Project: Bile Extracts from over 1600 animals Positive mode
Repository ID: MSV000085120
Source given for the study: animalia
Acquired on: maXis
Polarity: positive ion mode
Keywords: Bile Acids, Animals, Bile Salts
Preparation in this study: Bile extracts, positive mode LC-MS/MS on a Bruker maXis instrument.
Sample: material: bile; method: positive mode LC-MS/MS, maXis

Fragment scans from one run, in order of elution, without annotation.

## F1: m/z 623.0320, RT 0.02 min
mz:540.0055 int:100 | mz:623.0328 int:93 | mz:477.9883 int:40 | mz:558.0155 int:36 | mz:393.9695 int:22 | mz:475.9951 int:22 | mz:455.9888 int:20 | mz:415.9718 int:16 | mz:413.9779 int:14 | mz:331.9514 int:11 | mz:541.0129 int:11 | mz:351.9598 int:11 | mz:457.9850 int:8 | mz:289.9399 int:7 | mz:478.9934 int:7 | mz:333.9511 int:5 | mz:373.9656 int:5 | mz:287.9484 int:5

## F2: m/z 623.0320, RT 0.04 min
mz:540.0065 int:100 | mz:623.0328 int:85 | mz:558.0172 int:36 | mz:477.9900 int:35 | mz:475.9907 int:22 | mz:393.9707 int:22 | mz:455.9861 int:20 | mz:413.9767 int:15 | mz:331.9555 int:12 | mz:415.9753 int:12 | mz:351.9565 int:10 | mz:541.0083 int:10 | mz:289.9395 int:8 | mz:457.9885 int:7 | mz:395.9665 int:6 | mz:353.9543 int:6 | mz:125.9927 int:5 | mz:291.9386 int:5

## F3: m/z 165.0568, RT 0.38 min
mz:103.0559 int:100 | mz:120.0808 int:80 | mz:104.0617 int:16 | mz:95.0376 int:10 | mz:123.0446 int:9 | mz:119.0505 int:8 | mz:107.0445 int:8 | mz:121.0798 int:6 | mz:95.0556 int:6 | mz:119.0732 int:5

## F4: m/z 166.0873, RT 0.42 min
mz:120.0821 int:100 | mz:103.0556 int:95 | mz:121.0859 int:14 | mz:104.0590 int:11 | mz:102.0460 int:5 | mz:120.0415 int:3

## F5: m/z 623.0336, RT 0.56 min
mz:540.0065 int:100 | mz:623.0330 int:82 | mz:477.9873 int:42 | mz:558.0173 int:34 | mz:393.9720 int:28 | mz:475.9955 int:26 | mz:455.9890 int:23 | mz:415.9762 int:17 | mz:413.9770 int:15 | mz:331.9546 int:15 | mz:541.0128 int:13 | mz:351.9606 int:10 | mz:289.9439 int:9 | mz:457.9821 int:7 | mz:478.9868 int:6 | mz:395.9697 int:6 | mz:125.9930 int:5 | mz:333.9479 int:5

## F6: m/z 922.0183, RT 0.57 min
mz:922.0195 int:100 | mz:622.0280 int:14 | mz:169.9865 int:6 | mz:789.9093 int:6 | mz:853.2358 int:6 | mz:566.4263 int:6 | mz:302.1358 int:5 | mz:704.2519 int:5 | mz:586.9089 int:4

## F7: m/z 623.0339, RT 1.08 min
mz:540.0065 int:100 | mz:623.0314 int:96 | mz:477.9884 int:44 | mz:558.0156 int:34 | mz:475.9935 int:25 | mz:393.9729 int:23 | mz:455.9874 int:18 | mz:413.9764 int:18 | mz:331.9542 int:15 | mz:541.0104 int:14 | mz:415.9720 int:13 | mz:289.9462 int:8 | mz:457.9812 int:7 | mz:351.9590 int:7 | mz:353.9570 int:7 | mz:269.9366 int:6 | mz:478.9887 int:6 | mz:287.9463 int:6

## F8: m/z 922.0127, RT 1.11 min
mz:922.0127 int:100 | mz:301.1386 int:10

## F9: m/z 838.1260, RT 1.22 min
mz:622.0319 int:100 | mz:144.0827 int:32 | mz:217.0975 int:30 | mz:623.0441 int:15 | mz:621.9489 int:11 | mz:218.0894 int:10 | mz:145.0857 int:7 | mz:217.0614 int:6 | mz:301.0669 int:6 | mz:644.0048 int:6 | mz:236.9507 int:6 | mz:773.3870 int:6 | mz:172.0913 int:5 | mz:321.9265 int:5

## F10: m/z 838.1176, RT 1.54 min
mz:622.0313 int:100 | mz:217.0950 int:26 | mz:144.0836 int:22 | mz:623.0297 int:13 | mz:218.0984 int:5 | mz:540.0140 int:4 | mz:145.0796 int:3 | mz:621.8620 int:3 | mz:644.0107 int:3

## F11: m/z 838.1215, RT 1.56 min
mz:622.0293 int:100 | mz:144.0800 int:32 | mz:217.0965 int:21 | mz:217.0761 int:14 | mz:623.0310 int:13 | mz:218.0890 int:10 | mz:145.0863 int:5 | mz:621.8777 int:5 | mz:644.0190 int:4 | mz:144.0497 int:3 | mz:171.0922 int:3

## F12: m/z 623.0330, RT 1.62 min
mz:540.0058 int:100 | mz:623.0322 int:93 | mz:477.9877 int:37 | mz:558.0167 int:34 | mz:393.9700 int:28 | mz:475.9930 int:26 | mz:455.9884 int:24 | mz:541.0089 int:16 | mz:415.9743 int:15 | mz:413.9800 int:15 | mz:331.9523 int:11 | mz:351.9604 int:8 | mz:457.9857 int:8 | mz:289.9432 int:7 | mz:478.9911 int:5 | mz:353.9572 int:5 | mz:352.9429 int:5 | mz:291.9340 int:5

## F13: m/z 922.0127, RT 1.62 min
mz:922.0055 int:100 | mz:301.1505 int:11 | mz:622.0461 int:4 | mz:565.9749 int:4 | mz:303.1309 int:4 | mz:677.9580 int:4

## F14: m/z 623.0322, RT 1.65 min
mz:623.0296 int:100 | mz:540.0054 int:97 | mz:477.9892 int:43 | mz:558.0178 int:37 | mz:475.9957 int:23 | mz:393.9683 int:22 | mz:455.9858 int:20 | mz:415.9756 int:17 | mz:413.9791 int:13 | mz:331.9546 int:13 | mz:541.0094 int:12 | mz:351.9597 int:10 | mz:457.9860 int:8 | mz:289.9419 int:6 | mz:478.9861 int:6 | mz:291.9370 int:6 | mz:269.9408 int:6 | mz:395.9619 int:5

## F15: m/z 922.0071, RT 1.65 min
mz:922.0010 int:100 | mz:301.1432 int:11 | mz:622.0197 int:7 | mz:508.3502 int:6 | mz:303.1410 int:5

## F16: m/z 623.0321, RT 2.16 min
mz:540.0055 int:100 | mz:623.0316 int:95 | mz:477.9907 int:37 | mz:558.0175 int:33 | mz:475.9966 int:23 | mz:393.9712 int:22 | mz:455.9879 int:18 | mz:331.9530 int:13 | mz:415.9722 int:12 | mz:413.9787 int:12 | mz:541.0106 int:11 | mz:351.9598 int:7 | mz:457.9814 int:6 | mz:478.9944 int:5 | mz:289.9356 int:5 | mz:559.0251 int:5 | mz:333.9482 int:5 | mz:395.9667 int:4

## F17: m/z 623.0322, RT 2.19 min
mz:540.0062 int:100 | mz:623.0314 int:91 | mz:558.0155 int:31 | mz:477.9894 int:31 | mz:475.9942 int:21 | mz:393.9706 int:18 | mz:455.9896 int:16 | mz:415.9729 int:16 | mz:413.9767 int:14 | mz:331.9536 int:10 | mz:541.0095 int:10 | mz:351.9542 int:7 | mz:289.9432 int:7 | mz:457.9827 int:7 | mz:353.9533 int:5 | mz:290.9261 int:5 | mz:478.9819 int:4 | mz:333.9484 int:4

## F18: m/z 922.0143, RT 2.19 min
mz:922.0114 int:100 | mz:301.1480 int:13 | mz:135.0034 int:7 | mz:789.9938 int:7 | mz:646.7379 int:5 | mz:267.1460 int:4 | mz:748.0573 int:4 | mz:643.9776 int:4

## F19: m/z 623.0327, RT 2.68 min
mz:540.0062 int:100 | mz:623.0341 int:91 | mz:477.9893 int:41 | mz:558.0195 int:38 | mz:475.9948 int:27 | mz:393.9709 int:25 | mz:455.9860 int:24 | mz:415.9727 int:18 | mz:413.9778 int:16 | mz:331.9529 int:13 | mz:541.0030 int:13 | mz:351.9577 int:10 | mz:289.9414 int:10 | mz:457.9776 int:7 | mz:395.9651 int:6 | mz:291.9378 int:6 | mz:269.9394 int:6 | mz:373.9637 int:5

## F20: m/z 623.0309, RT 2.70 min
mz:540.0060 int:100 | mz:623.0304 int:91 | mz:477.9897 int:43 | mz:558.0201 int:32 | mz:475.9916 int:25 | mz:393.9717 int:24 | mz:455.9876 int:22 | mz:331.9536 int:16 | mz:415.9758 int:16 | mz:413.9766 int:15 | mz:541.0081 int:12 | mz:351.9640 int:9 | mz:289.9426 int:8 | mz:457.9817 int:7 | mz:478.9878 int:7 | mz:329.9577 int:6 | mz:353.9557 int:6 | mz:291.9391 int:5

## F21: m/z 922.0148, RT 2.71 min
mz:922.0214 int:100 | mz:301.0734 int:63 | mz:302.0736 int:9 | mz:301.1358 int:7 | mz:303.0592 int:6 | mz:718.6091 int:5 | mz:789.9760 int:5 | mz:300.9905 int:5 | mz:487.1830 int:5 | mz:707.3106 int:5 | mz:304.9591 int:5 | mz:642.3079 int:4

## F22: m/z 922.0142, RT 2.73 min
mz:922.0170 int:100 | mz:301.0733 int:52 | mz:226.0163 int:5 | mz:807.2128 int:5 | mz:301.1443 int:5 | mz:302.0661 int:5 | mz:245.1158 int:4 | mz:323.1047 int:4 | mz:580.0534 int:4 | mz:318.9281 int:4 | mz:303.0589 int:4 | mz:644.0107 int:4 | mz:790.0049 int:4 | mz:454.1198 int:4 | mz:466.1821 int:4 | mz:622.0206 int:4 | mz:302.1336 int:4

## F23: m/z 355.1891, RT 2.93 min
mz:296.1387 int:100 | mz:169.0808 int:23 | mz:297.1398 int:22 | mz:144.0839 int:21 | mz:182.0633 int:19 | mz:184.0723 int:11 | mz:137.0712 int:11 | mz:171.0946 int:10 | mz:125.0752 int:8 | mz:185.0794 int:8 | mz:296.0880 int:8 | mz:153.0695 int:7 | mz:268.1606 int:7 | mz:197.0768 int:7 | mz:181.0831 int:6 | mz:199.0784 int:6 | mz:297.0974 int:5 | mz:339.1617 int:5

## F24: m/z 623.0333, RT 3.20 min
mz:540.0067 int:100 | mz:623.0339 int:96 | mz:558.0190 int:32 | mz:477.9861 int:30 | mz:393.9690 int:26 | mz:455.9883 int:21 | mz:475.9934 int:20 | mz:415.9731 int:16 | mz:413.9739 int:15 | mz:541.0142 int:12 | mz:331.9549 int:12 | mz:351.9630 int:9 | mz:289.9445 int:7 | mz:457.9805 int:6 | mz:287.9522 int:6 | mz:353.9596 int:5 | mz:395.9646 int:5 | mz:329.9572 int:5

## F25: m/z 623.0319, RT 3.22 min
mz:540.0057 int:100 | mz:623.0294 int:92 | mz:477.9912 int:45 | mz:558.0190 int:33 | mz:393.9704 int:24 | mz:475.9926 int:23 | mz:455.9881 int:20 | mz:415.9705 int:15 | mz:331.9498 int:15 | mz:413.9752 int:15 | mz:541.0068 int:12 | mz:351.9568 int:10 | mz:289.9464 int:8 | mz:457.9803 int:7 | mz:478.9819 int:7 | mz:373.9659 int:6 | mz:125.9926 int:6 | mz:291.9398 int:6

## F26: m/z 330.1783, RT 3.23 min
mz:144.0809 int:100 | mz:171.0930 int:32 | mz:141.1056 int:16 | mz:182.0623 int:16 | mz:156.0790 int:15 | mz:145.0880 int:11 | mz:129.0692 int:10 | mz:170.0310 int:8 | mz:145.0526 int:8 | mz:144.0358 int:7 | mz:152.0615 int:7 | mz:149.0589 int:6 | mz:199.0813 int:6 | mz:154.0547 int:6 | mz:200.1299 int:6 | mz:169.1342 int:5 | mz:314.1613 int:5 | mz:153.0762 int:5

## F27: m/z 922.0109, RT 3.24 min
mz:922.0182 int:100 | mz:301.1348 int:14 | mz:660.3096 int:6 | mz:278.1288 int:6 | mz:312.1784 int:6 | mz:576.6392 int:6 | mz:357.2556 int:5 | mz:595.2817 int:5 | mz:732.2550 int:5 | mz:175.0365 int:5

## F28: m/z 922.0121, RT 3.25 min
mz:922.0205 int:100 | mz:301.1493 int:10 | mz:789.9979 int:6 | mz:698.2601 int:6 | mz:237.0828 int:6 | mz:326.7598 int:5 | mz:696.8785 int:5 | mz:636.5007 int:5 | mz:561.2332 int:5 | mz:740.1589 int:5 | mz:300.1778 int:4 | mz:201.1058 int:4

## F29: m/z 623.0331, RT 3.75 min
mz:540.0052 int:100 | mz:623.0303 int:89 | mz:477.9894 int:41 | mz:558.0179 int:36 | mz:393.9724 int:24 | mz:475.9924 int:23 | mz:455.9852 int:21 | mz:413.9778 int:16 | mz:415.9709 int:15 | mz:541.0111 int:12 | mz:331.9539 int:12 | mz:351.9612 int:10 | mz:289.9417 int:9 | mz:287.9478 int:7 | mz:457.9874 int:6 | mz:559.0179 int:6 | mz:373.9663 int:6 | mz:478.9833 int:5

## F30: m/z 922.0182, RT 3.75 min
mz:922.0276 int:100 | mz:361.1775 int:6 | mz:229.0917 int:5 | mz:301.1416 int:5 | mz:790.0179 int:5 | mz:302.7202 int:5

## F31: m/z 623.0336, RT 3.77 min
mz:623.0312 int:100 | mz:540.0068 int:95 | mz:477.9882 int:37 | mz:558.0151 int:33 | mz:393.9693 int:24 | mz:475.9949 int:23 | mz:455.9872 int:21 | mz:413.9785 int:16 | mz:415.9736 int:14 | mz:541.0067 int:13 | mz:331.9529 int:12 | mz:351.9593 int:11 | mz:289.9442 int:8 | mz:457.9855 int:6 | mz:333.9486 int:6 | mz:291.9396 int:5 | mz:395.9683 int:5 | mz:269.9388 int:5

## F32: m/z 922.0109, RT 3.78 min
mz:922.0195 int:100 | mz:129.1070 int:7 | mz:205.0963 int:7 | mz:677.9439 int:6 | mz:560.2723 int:5 | mz:115.0130 int:5 | mz:644.3496 int:5 | mz:372.1591 int:5 | mz:301.1265 int:5 | mz:825.9988 int:5 | mz:392.0278 int:5 | mz:438.1140 int:5

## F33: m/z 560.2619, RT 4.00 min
mz:560.2618 int:100 | mz:522.2208 int:4 | mz:524.2312 int:3 | mz:287.0692 int:2 | mz:348.1355 int:2 | mz:189.0597 int:2 | mz:240.1470 int:2 | mz:544.1631 int:2 | mz:486.2091 int:2 | mz:558.2557 int:2 | mz:191.1420 int:2 | mz:245.1691 int:2

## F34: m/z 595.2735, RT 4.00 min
mz:572.2529 int:100 | mz:554.2413 int:47 | mz:555.2565 int:24 | mz:573.2375 int:23 | mz:590.2628 int:22 | mz:536.2453 int:18 | mz:574.2598 int:17 | mz:590.2980 int:14 | mz:537.2361 int:13 | mz:555.2156 int:12 | mz:554.1718 int:11 | mz:518.2303 int:10 | mz:560.2721 int:10 | mz:536.1890 int:9 | mz:556.2485 int:9 | mz:518.2007 int:9 | mz:590.2030 int:9 | mz:591.2874 int:8

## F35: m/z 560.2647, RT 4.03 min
mz:560.2650 int:100 | mz:558.2430 int:75 | mz:558.1765 int:12 | mz:397.2364 int:8 | mz:429.0316 int:8 | mz:110.0762 int:7 | mz:120.0904 int:6 | mz:201.0880 int:6 | mz:524.2023 int:6 | mz:377.2531 int:6 | mz:418.2818 int:5

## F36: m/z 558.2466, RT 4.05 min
mz:558.2469 int:100 | mz:522.2067 int:3 | mz:242.0140 int:3 | mz:255.2147 int:2 | mz:519.2275 int:2 | mz:538.2191 int:2 | mz:502.2223 int:2 | mz:550.1955 int:2 | mz:556.2070 int:2 | mz:552.2256 int:1 | mz:555.7120 int:1 | mz:521.2463 int:1 | mz:304.2484 int:1 | mz:212.1459 int:1 | mz:243.0120 int:1 | mz:534.2017 int:1 | mz:114.0527 int:1 | mz:555.7483 int:1

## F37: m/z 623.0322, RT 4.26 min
mz:540.0062 int:100 | mz:623.0319 int:93 | mz:477.9896 int:36 | mz:558.0129 int:28 | mz:393.9710 int:22 | mz:475.9933 int:20 | mz:455.9873 int:17 | mz:415.9720 int:13 | mz:413.9757 int:13 | mz:541.0080 int:11 | mz:331.9558 int:11 | mz:351.9632 int:9 | mz:289.9469 int:8 | mz:457.9846 int:7 | mz:291.9429 int:6 | mz:373.9648 int:5 | mz:395.9624 int:5 | mz:559.0219 int:4

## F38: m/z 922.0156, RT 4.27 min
mz:922.0177 int:100 | mz:462.2819 int:9 | mz:545.2763 int:8 | mz:480.2845 int:6 | mz:297.1954 int:6 | mz:560.2681 int:6 | mz:301.1169 int:6 | mz:212.1301 int:5 | mz:464.2853 int:5

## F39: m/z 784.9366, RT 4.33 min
mz:538.2800 int:100 | mz:462.2677 int:83 | mz:516.3000 int:32 | mz:539.2831 int:29 | mz:463.2708 int:27 | mz:337.2516 int:22 | mz:208.0651 int:20 | mz:498.2870 int:19 | mz:520.2768 int:18 | mz:480.2775 int:13 | mz:502.2575 int:12 | mz:540.2815 int:11 | mz:517.2980 int:9 | mz:413.2656 int:9 | mz:464.2695 int:9 | mz:431.2778 int:9 | mz:148.0039 int:7 | mz:462.1771 int:6

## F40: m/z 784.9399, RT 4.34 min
mz:538.2779 int:100 | mz:462.2657 int:82 | mz:539.2828 int:28 | mz:463.2685 int:26 | mz:337.2511 int:25 | mz:516.2977 int:23 | mz:498.2856 int:20 | mz:208.0643 int:19 | mz:520.2739 int:18 | mz:480.2814 int:14 | mz:413.2640 int:12 | mz:540.2850 int:10 | mz:502.2609 int:9 | mz:464.2656 int:8 | mz:338.2505 int:7 | mz:148.0072 int:7 | mz:431.2783 int:6 | mz:517.2993 int:6

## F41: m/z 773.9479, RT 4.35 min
mz:462.2664 int:100 | mz:516.2966 int:34 | mz:337.2512 int:31 | mz:463.2693 int:27 | mz:498.2887 int:24 | mz:208.0630 int:22 | mz:480.2767 int:19 | mz:517.3034 int:11 | mz:464.2702 int:9 | mz:338.2543 int:7 | mz:481.2693 int:6 | mz:499.2939 int:6 | mz:518.2977 int:5 | mz:126.0238 int:4

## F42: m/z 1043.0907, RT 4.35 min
mz:538.2817 int:100 | mz:516.2972 int:63 | mz:462.2655 int:44 | mz:539.2809 int:31 | mz:1031.5908 int:23 | mz:498.2949 int:20 | mz:498.2713 int:18 | mz:517.2924 int:16 | mz:538.2183 int:14 | mz:463.2833 int:12 | mz:540.2726 int:11 | mz:480.2862 int:10 | mz:518.3010 int:10 | mz:499.2810 int:9 | mz:1032.5968 int:8 | mz:464.2716 int:8 | mz:539.2286 int:7 | mz:541.2914 int:7

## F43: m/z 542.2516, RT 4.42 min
mz:542.2516 int:100 | mz:148.0056 int:5 | mz:414.2648 int:4 | mz:149.9962 int:3 | mz:415.2783 int:2 | mz:485.2506 int:2 | mz:432.2880 int:2 | mz:339.2462 int:2 | mz:503.2711 int:2 | mz:294.0724 int:1 | mz:398.2816 int:1 | mz:524.2436 int:1 | mz:238.1647 int:1 | mz:455.2126 int:1 | mz:540.2224 int:1 | mz:203.1045 int:1 | mz:413.2473 int:1 | mz:470.9189 int:1

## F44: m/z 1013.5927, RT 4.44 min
mz:462.2627 int:100 | mz:480.2771 int:43 | mz:463.2743 int:33 | mz:520.2655 int:32 | mz:542.2618 int:31 | mz:498.2899 int:30 | mz:516.2915 int:21 | mz:337.2484 int:20 | mz:464.2639 int:18 | mz:208.0628 int:16 | mz:517.3168 int:10 | mz:560.2441 int:9 | mz:481.2806 int:8 | mz:561.2770 int:7 | mz:560.2870 int:7 | mz:148.0019 int:6 | mz:319.2190 int:6 | mz:521.2679 int:6

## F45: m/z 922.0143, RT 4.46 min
mz:922.0083 int:100 | mz:560.2418 int:12 | mz:561.2678 int:10 | mz:301.1562 int:9 | mz:618.3036 int:9 | mz:542.2461 int:6 | mz:695.1944 int:6 | mz:538.4927 int:6 | mz:105.0746 int:5 | mz:726.4033 int:5

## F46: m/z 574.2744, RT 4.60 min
mz:574.2778 int:100 | mz:135.1283 int:5 | mz:201.1242 int:5 | mz:554.2518 int:4 | mz:201.1701 int:4 | mz:572.2581 int:4 | mz:525.7698 int:4 | mz:554.2107 int:4 | mz:235.0977 int:4 | mz:256.1467 int:4 | mz:266.1130 int:4 | mz:118.0876 int:4 | mz:141.1003 int:4 | mz:536.2285 int:4 | mz:500.2874 int:4 | mz:558.2994 int:4

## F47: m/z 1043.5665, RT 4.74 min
mz:544.2696 int:100 | mz:522.2833 int:34 | mz:545.2737 int:33 | mz:1043.5685 int:26 | mz:523.2957 int:15 | mz:464.2780 int:15 | mz:546.2623 int:8 | mz:465.2827 int:6 | mz:482.3052 int:6 | mz:544.1248 int:4 | mz:505.2733 int:4 | mz:504.2588 int:4 | mz:524.2703 int:3 | mz:504.2029 int:3

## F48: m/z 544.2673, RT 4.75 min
mz:544.2658 int:100 | mz:526.2578 int:2 | mz:542.2563 int:2 | mz:461.3218 int:2 | mz:250.1710 int:1 | mz:140.0648 int:1 | mz:339.2799 int:1 | mz:542.1842 int:1 | mz:520.2123 int:1 | mz:147.0719 int:1 | mz:319.1492 int:1 | mz:507.2348 int:1 | mz:528.2382 int:1

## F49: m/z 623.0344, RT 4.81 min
mz:540.0054 int:100 | mz:623.0298 int:83 | mz:558.0167 int:32 | mz:477.9867 int:32 | mz:475.9912 int:26 | mz:455.9856 int:24 | mz:393.9717 int:21 | mz:331.9505 int:14 | mz:415.9737 int:14 | mz:541.0132 int:13 | mz:413.9780 int:12 | mz:289.9434 int:10 | mz:353.9579 int:8 | mz:351.9586 int:8 | mz:291.9402 int:7 | mz:125.9933 int:6 | mz:309.9540 int:6 | mz:269.9384 int:5

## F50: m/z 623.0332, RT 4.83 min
mz:540.0061 int:100 | mz:623.0344 int:84 | mz:477.9911 int:43 | mz:393.9729 int:28 | mz:558.0164 int:27 | mz:455.9870 int:21 | mz:475.9951 int:21 | mz:413.9762 int:17 | mz:331.9568 int:14 | mz:415.9690 int:12 | mz:541.0092 int:11 | mz:351.9602 int:10 | mz:289.9438 int:7 | mz:329.9550 int:7 | mz:457.9860 int:6 | mz:395.9655 int:6 | mz:349.9630 int:5 | mz:291.9407 int:5

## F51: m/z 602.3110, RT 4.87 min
mz:602.3085 int:100 | mz:544.2731 int:7 | mz:600.3009 int:4 | mz:546.2857 int:2 | mz:337.2275 int:2 | mz:276.1927 int:2 | mz:545.2772 int:2 | mz:557.3257 int:2 | mz:594.2814 int:2 | mz:118.0544 int:2

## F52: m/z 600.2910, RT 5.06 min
mz:600.2936 int:100 | mz:298.0336 int:6 | mz:534.1780 int:5 | mz:421.2818 int:5 | mz:177.1692 int:5 | mz:195.9667 int:5 | mz:173.1402 int:5 | mz:214.1253 int:4 | mz:574.2891 int:4 | mz:359.8991 int:4 | mz:544.2744 int:4 | mz:580.2862 int:4

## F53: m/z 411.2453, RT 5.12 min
mz:144.1056 int:100 | mz:191.0301 int:89 | mz:191.1714 int:84 | mz:210.0474 int:62 | mz:186.9296 int:58 | mz:354.2126 int:58

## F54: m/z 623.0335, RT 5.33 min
mz:540.0059 int:100 | mz:623.0311 int:99 | mz:477.9881 int:40 | mz:558.0169 int:38 | mz:475.9939 int:29 | mz:393.9720 int:27 | mz:455.9879 int:21 | mz:331.9547 int:19 | mz:413.9776 int:17 | mz:415.9735 int:15 | mz:541.0089 int:14 | mz:351.9612 int:10 | mz:289.9449 int:9 | mz:353.9556 int:7 | mz:457.9869 int:6 | mz:539.9072 int:6 | mz:291.9349 int:6 | mz:125.9913 int:6

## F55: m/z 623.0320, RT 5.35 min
mz:540.0043 int:100 | mz:623.0311 int:90 | mz:477.9900 int:47 | mz:393.9716 int:35 | mz:558.0168 int:30 | mz:475.9912 int:26 | mz:455.9884 int:22 | mz:413.9774 int:17 | mz:415.9739 int:15 | mz:331.9523 int:14 | mz:541.0084 int:11 | mz:351.9608 int:11 | mz:289.9428 int:9 | mz:353.9529 int:7 | mz:479.0003 int:7 | mz:333.9486 int:7 | mz:559.0283 int:6 | mz:287.9470 int:6

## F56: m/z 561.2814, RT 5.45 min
mz:142.9384 int:100 | mz:561.2866 int:20 | mz:148.0049 int:10 | mz:528.3002 int:9 | mz:441.3233 int:8 | mz:381.3121 int:7 | mz:184.0699 int:7 | mz:437.1894 int:7 | mz:201.1585 int:6 | mz:506.3385 int:5 | mz:527.2832 int:4 | mz:413.2579 int:4 | mz:176.0654 int:4

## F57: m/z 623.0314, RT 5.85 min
mz:540.0066 int:100 | mz:623.0330 int:82 | mz:477.9902 int:37 | mz:558.0167 int:37 | mz:475.9931 int:27 | mz:455.9852 int:25 | mz:393.9691 int:22 | mz:415.9740 int:15 | mz:413.9764 int:15 | mz:541.0070 int:14 | mz:331.9537 int:13 | mz:351.9590 int:12 | mz:289.9424 int:9 | mz:349.9655 int:6 | mz:457.9792 int:6 | mz:290.9198 int:6 | mz:478.9817 int:6 | mz:353.9561 int:5

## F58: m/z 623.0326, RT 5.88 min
mz:540.0041 int:100 | mz:623.0319 int:87 | mz:477.9875 int:46 | mz:558.0172 int:32 | mz:393.9689 int:27 | mz:475.9922 int:21 | mz:413.9784 int:19 | mz:415.9743 int:17 | mz:455.9822 int:17 | mz:331.9530 int:15 | mz:541.0092 int:12 | mz:351.9598 int:11 | mz:289.9417 int:10 | mz:457.9826 int:7 | mz:395.9634 int:6 | mz:329.9614 int:6 | mz:478.9825 int:5 | mz:333.9527 int:5

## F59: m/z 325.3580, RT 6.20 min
mz:325.3555 int:100 | mz:153.0710 int:11 | mz:130.1581 int:11 | mz:269.2885 int:9 | mz:251.0424 int:8 | mz:228.0955 int:6 | mz:233.0331 int:5 | mz:175.0114 int:4 | mz:152.0514 int:4 | mz:291.0552 int:4 | mz:157.1720 int:3 | mz:323.2078 int:3

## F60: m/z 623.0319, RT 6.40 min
mz:540.0048 int:100 | mz:623.0333 int:92 | mz:477.9884 int:44 | mz:558.0112 int:30 | mz:393.9720 int:27 | mz:475.9965 int:23 | mz:413.9722 int:17 | mz:455.9935 int:16 | mz:415.9662 int:14 | mz:331.9535 int:14 | mz:541.0076 int:11 | mz:351.9652 int:11 | mz:289.9392 int:8 | mz:478.9738 int:7 | mz:457.9740 int:6 | mz:329.9638 int:5 | mz:353.9414 int:5 | mz:245.9296 int:5

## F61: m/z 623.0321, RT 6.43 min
mz:540.0053 int:100 | mz:623.0327 int:85 | mz:558.0179 int:34 | mz:477.9848 int:34 | mz:475.9971 int:25 | mz:393.9710 int:25 | mz:413.9766 int:18 | mz:455.9844 int:17 | mz:541.0058 int:15 | mz:415.9697 int:13 | mz:331.9552 int:10 | mz:351.9606 int:9 | mz:457.9772 int:7 | mz:287.9461 int:6 | mz:478.9849 int:6 | mz:289.9406 int:6 | mz:290.9179 int:5 | mz:333.9512 int:5

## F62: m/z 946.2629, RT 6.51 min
mz:325.2271 int:100 | mz:644.0011 int:39 | mz:326.2407 int:28 | mz:327.2479 int:5 | mz:645.0113 int:5 | mz:200.9683 int:5 | mz:562.3795 int:4 | mz:643.1197 int:4

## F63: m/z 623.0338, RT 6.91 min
mz:540.0048 int:100 | mz:623.0308 int:84 | mz:477.9899 int:48 | mz:558.0154 int:37 | mz:393.9732 int:29 | mz:475.9987 int:28 | mz:455.9893 int:26 | mz:415.9692 int:16 | mz:413.9737 int:16 | mz:541.0076 int:14 | mz:331.9529 int:14 | mz:351.9587 int:13 | mz:478.9885 int:10 | mz:352.9464 int:9 | mz:329.9608 int:8 | mz:269.9373 int:8 | mz:289.9437 int:8 | mz:457.9791 int:7

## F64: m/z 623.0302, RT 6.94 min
mz:540.0035 int:100 | mz:623.0302 int:91 | mz:477.9908 int:41 | mz:475.9919 int:34 | mz:558.0195 int:33 | mz:393.9711 int:27 | mz:455.9872 int:27 | mz:331.9564 int:24 | mz:413.9773 int:18 | mz:415.9729 int:15 | mz:541.0020 int:12 | mz:289.9417 int:12 | mz:457.9845 int:11 | mz:349.9644 int:10 | mz:351.9500 int:9 | mz:290.9166 int:9 | mz:373.9658 int:8 | mz:353.9488 int:8

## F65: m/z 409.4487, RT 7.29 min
mz:409.4507 int:100 | mz:184.0752 int:11 | mz:213.2339 int:8 | mz:264.2725 int:5 | mz:241.2712 int:5 | mz:214.2355 int:4 | mz:185.0749 int:3 | mz:134.9911 int:3 | mz:335.1567 int:2 | mz:169.9858 int:2 | mz:265.2638 int:2

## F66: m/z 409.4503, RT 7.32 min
mz:409.4510 int:100 | mz:184.0749 int:17 | mz:241.2646 int:11 | mz:264.2651 int:7 | mz:213.2364 int:5 | mz:407.4087 int:4 | mz:185.0675 int:3 | mz:337.2895 int:3

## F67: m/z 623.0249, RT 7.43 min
mz:540.0026 int:100 | mz:623.0306 int:93 | mz:477.9891 int:38 | mz:558.0176 int:26 | mz:331.9537 int:22 | mz:455.9884 int:21 | mz:475.9932 int:21 | mz:415.9750 int:18 | mz:393.9734 int:16 | mz:413.9745 int:15 | mz:541.0128 int:11 | mz:289.9456 int:9 | mz:266.9316 int:7 | mz:287.9460 int:7 | mz:395.9750 int:7 | mz:125.9938 int:7 | mz:351.9574 int:7 | mz:333.9445 int:6

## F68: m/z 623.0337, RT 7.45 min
mz:540.0041 int:100 | mz:623.0298 int:88 | mz:477.9901 int:53 | mz:558.0190 int:34 | mz:393.9648 int:29 | mz:475.9926 int:25 | mz:455.9850 int:23 | mz:413.9741 int:20 | mz:541.0059 int:16 | mz:415.9698 int:14 | mz:331.9520 int:10 | mz:352.9508 int:10 | mz:125.9922 int:10 | mz:351.9577 int:10 | mz:457.9787 int:9 | mz:539.8986 int:9 | mz:353.9618 int:9 | mz:287.9505 int:9

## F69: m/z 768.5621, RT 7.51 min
mz:184.0763 int:100 | mz:226.9540 int:16 | mz:164.0016 int:14 | mz:627.5330 int:11 | mz:341.3076 int:11 | mz:627.4840 int:9 | mz:226.9256 int:9 | mz:628.5296 int:9 | mz:200.9588 int:9 | mz:232.9123 int:8 | mz:216.9241 int:7 | mz:185.0745 int:7 | mz:166.0262 int:7 | mz:302.2073 int:6 | mz:542.5585 int:6 | mz:587.5320 int:6 | mz:310.9259 int:5 | mz:158.9665 int:5

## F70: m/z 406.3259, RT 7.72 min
mz:184.0713 int:100 | mz:196.1114 int:74 | mz:264.2699 int:56 | mz:197.1137 int:30 | mz:119.0856 int:25 | mz:250.1841 int:23 | mz:124.9968 int:21 | mz:197.0719 int:19 | mz:184.0384 int:19

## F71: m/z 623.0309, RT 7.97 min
mz:540.0076 int:100 | mz:623.0323 int:85 | mz:477.9883 int:32 | mz:558.0204 int:31 | mz:455.9847 int:25 | mz:475.9947 int:21 | mz:331.9537 int:21 | mz:393.9675 int:17 | mz:413.9668 int:16 | mz:415.9605 int:12 | mz:351.9618 int:11 | mz:540.9885 int:10 | mz:478.9719 int:9 | mz:541.0262 int:8 | mz:353.9568 int:8 | mz:395.9584 int:7 | mz:269.9361 int:7 | mz:414.9522 int:7

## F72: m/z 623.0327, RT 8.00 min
mz:540.0022 int:100 | mz:623.0325 int:82 | mz:477.9862 int:31 | mz:558.0146 int:29 | mz:393.9712 int:23 | mz:475.9921 int:20 | mz:455.9666 int:15 | mz:415.9727 int:14 | mz:413.9753 int:14 | mz:331.9528 int:11 | mz:289.9431 int:11 | mz:540.9942 int:10 | mz:391.9785 int:9 | mz:333.9521 int:8 | mz:373.9613 int:7 | mz:269.9362 int:6 | mz:351.9638 int:6 | mz:457.9875 int:6

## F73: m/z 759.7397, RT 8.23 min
mz:391.3640 int:100 | mz:184.0739 int:43 | mz:392.3657 int:30 | mz:393.3714 int:4

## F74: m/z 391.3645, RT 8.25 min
mz:391.3658 int:100 | mz:149.0242 int:13 | mz:184.0737 int:5 | mz:95.0841 int:5 | mz:148.9987 int:5 | mz:352.1534 int:4
